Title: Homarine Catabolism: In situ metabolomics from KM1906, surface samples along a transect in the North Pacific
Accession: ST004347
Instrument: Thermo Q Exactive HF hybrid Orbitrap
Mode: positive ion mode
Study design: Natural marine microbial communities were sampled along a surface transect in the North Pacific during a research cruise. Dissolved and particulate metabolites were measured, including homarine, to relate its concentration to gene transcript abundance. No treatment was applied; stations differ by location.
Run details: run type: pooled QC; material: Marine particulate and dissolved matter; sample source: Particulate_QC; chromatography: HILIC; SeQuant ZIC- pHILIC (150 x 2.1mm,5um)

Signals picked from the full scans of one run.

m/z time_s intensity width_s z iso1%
83.061 586 9.5e5 45 - -
168.052 586 3.4e5 14 - -
135.048 593 5.5e7 19 1 6
162.113 596 7.5e6 25 - -
136.047 596 4.2e5 18 - -
179.074 596 4.3e6 20 1 8
246.097 597 3.7e6 16 1 12
160.133 597 8.0e5 16 1 14
190.144 597 3.6e5 9 - -
63.027 598 3.6e5 18 - -
271.129 600 8.1e5 16 - -
104.071 600 6.2e5 12 - -
182.059 600 2.7e5 12 - -
170.048 600 2.4e5 12 - -
146.118 601 1.3e7 16 1 7
163.116 602 6.1e5 25 - -
129.066 603 9.4e6 17 1 6
83.061 603 1.2e6 26 1 6
209.092 603 2.3e5 14 - -
100.040 603 2.2e5 16 - -
176.128 604 3.2e5 8 - -
145.061 607 3.2e6 16 1 6
236.149 608 4.5e7 12 1 10
134.081 608 1.8e6 9 1 6
340.123 608 3.8e5 9 - -
104.071 613 6.0e5 18 - -
165.058 613 3.8e5 13 - -
472.556 617 3.2e5 56 - -
193.089 618 2.9e6 8 1 9
131.070 618 7.8e5 7 1 6
195.076 619 8.6e5 11 1 12
149.063 620 1.1e6 12 1 5
272.134 620 1.0e6 14 1 11
87.045 620 3.6e5 12 - -
255.107 622 6.4e5 14 - -
169.028 622 6.0e5 25 - -
159.076 622 3.8e5 12 - -
223.063 622 2.6e5 15 - -
60.064 623 3.5e5 65 - -
124.006 623 2.7e5 12 - -
303.155 624 3.1e5 10 1 17
266.160 624 2.4e5 12 - -
366.549 625 2.9e5 47 - -
329.134 627 2.1e6 20 1 17
124.006 627 2.4e5 5 - -
418.553 628 7.2e5 58 - -
90.055 628 3.4e5 12 - -
446.054 632 3.6e6 80 - -
289.139 632 1.4e6 13 1 14
190.107 632 5.5e5 15 1 10
344.041 632 3.4e5 69 - -
500.054 632 2.9e5 45 - -
452.045 632 2.8e5 51 - -
558.052 632 2.2e5 56 - -
715.064 633 1.8e7 80 - -
176.128 633 4.7e6 12 1 9
719.058 633 4.2e6 80 - -
714.065 633 3.8e6 61 - -
501.054 633 2.5e6 76 - -
707.076 633 2.3e6 81 - -
551.062 633 2.1e6 56 - -
148.106 633 1.9e6 23 1 12
550.063 633 1.3e6 58 - -
606.062 633 8.1e5 50 - -
609.057 633 7.7e5 62 - -
118.086 633 7.5e5 8 - -
156.032 633 6.3e5 16 - -
365.550 633 3.9e5 54 - -
526.557 633 3.1e5 19 - -
471.557 633 3.1e5 47 - -
416.556 633 3.0e5 13 - -
607.060 634 1.4e6 61 - -
662.061 634 8.4e5 63 - -
445.055 634 7.7e5 56 - -
656.070 634 5.8e5 76 - -
417.555 634 5.0e5 58 - -
551.561 634 2.3e5 52 - -
275.135 634 2.9e5 18 - -
165.132 635 4.4e5 25 - -
723.052 635 3.4e5 76 - -
553.558 635 2.9e5 42 - -
98.985 636 5.0e5 13 - -
247.058 637 3.2e6 13 1 7
336.053 638 1.8e6 81 - -
660.064 638 1.2e6 80 - -
389.056 638 6.4e5 75 - -
664.058 638 4.4e5 71 - -
603.066 639 7.2e5 71 - -
192.123 639 6.8e5 12 1 9
162.076 639 5.3e5 13 - -
505.048 639 4.0e5 73 - -
313.545 639 2.5e5 31 - -
738.570 639 2.2e5 40 - -
259.129 640 2.7e6 9 1 13
497.060 641 2.6e6 76 - -
442.060 641 1.1e6 79 - -
495.063 641 9.0e5 77 1 11
337.051 641 3.3e5 45 - -
579.560 641 2.3e5 48 - -
713.067 642 2.2e7 80 - -
340.047 642 3.0e6 85 - -
444.057 642 3.0e6 80 - -
553.059 642 2.9e6 58 - -
716.062 642 2.2e6 67 - -
347.145 642 1.8e6 12 1 13
605.063 642 1.4e6 65 - -
285.047 642 1.4e6 75 - -
342.044 642 1.3e6 81 - -
503.051 642 1.3e6 75 - -
287.044 642 9.0e5 76 - -
395.047 642 8.1e5 71 - -
712.568 642 4.3e5 32 - -
713.567 642 3.8e5 30 - -
720.056 642 3.5e5 66 - -
394.048 642 2.7e5 47 - -
195.069 642 2.7e5 11 - -
711.070 643 1.9e7 80 - -
717.061 643 1.0e7 80 1 9
709.073 643 9.7e6 80 1 16
499.057 643 3.2e6 81 - -
176.092 643 2.3e6 12 - -
447.052 643 5.6e5 74 - -
578.562 643 2.8e5 29 - -
711.569 643 2.6e5 50 - -
397.045 643 2.6e5 71 - -
443.058 643 2.5e5 25 - -
338.050 644 3.8e6 87 - -
552.060 644 3.0e6 70 - -
393.050 644 1.6e6 76 - -
555.056 644 1.4e6 57 - -
658.067 644 1.0e6 75 - -
312.547 644 3.5e5 56 - -
392.051 644 3.5e5 39 - -
175.108 644 3.3e5 10 - -
525.559 644 2.3e5 37 - -
556.054 645 9.7e5 57 1 46
608.059 645 5.5e5 56 - -
714.566 645 3.6e5 38 - -
421.549 645 3.4e5 41 - -
498.057 645 3.0e5 22 - -
473.554 645 2.8e5 39 - -
191.074 645 2.5e5 12 - -
363.553 645 2.2e5 21 - -
252.144 646 5.0e7 12 1 11
712.068 646 3.4e6 58 - -
448.051 646 2.3e6 80 - -
450.048 646 8.6e5 75 - -
283.050 646 7.9e5 80 - -
549.064 646 4.0e5 39 - -
364.552 646 3.6e5 55 - -
611.054 646 3.0e5 59 - -
71.038 646 2.9e5 65 - -
341.045 646 2.6e5 54 - -
88.064 646 2.6e5 40 - -
554.057 647 2.5e6 58 - -
391.053 647 1.7e6 71 - -
177.044 647 1.5e6 81 - -
179.041 647 1.5e6 81 - -
419.552 647 6.8e5 57 - -
420.550 647 5.1e5 56 - -
311.548 647 3.4e5 55 - -
181.038 648 4.9e5 78 - -
708.074 648 3.4e5 41 - -
715.565 648 2.7e5 28 - -
554.557 648 2.6e5 54 - -
310.550 648 2.4e5 45 - -
527.556 648 2.4e5 12 - -
74.097 649 5.4e6 8 1 4
721.055 649 1.4e6 80 - -
604.065 649 4.8e5 50 - -
289.041 649 3.0e5 59 - -
474.552 649 2.2e5 22 - -
524.560 649 2.2e5 15 - -
339.048 650 5.3e5 60 - -
552.560 650 3.0e5 44 - -
161.063 650 2.2e5 12 - -
269.125 652 5.2e5 7 - -
60.082 652 5.0e5 7 - -
115.123 652 2.9e5 7 - -
104.107 653 1.1e8 6 1 5
193.053 654 5.5e6 13 1 7
105.104 654 4.5e5 6 - -
90.055 655 3.4e5 4 - -
121.068 656 3.1e6 7 1 8
117.055 656 2.1e6 12 1 5
201.123 656 4.3e5 8 - -
101.108 656 4.2e5 8 - -
218.139 657 2.4e5 9 - -
179.074 659 2.0e7 13 1 8
104.071 659 1.4e6 4 - -
97.017 659 4.9e5 7 - -
313.983 659 3.9e5 4 - -
198.124 659 3.9e5 6 - -
213.098 659 2.6e5 8 - -
180.052 659 2.5e5 4 - -
245.113 660 1.9e7 11 1 11
126.022 660 6.0e6 8 1 2
206.102 660 1.0e6 8 1 8
132.066 660 7.5e5 6 - -
332.075 660 6.5e5 7 1 13
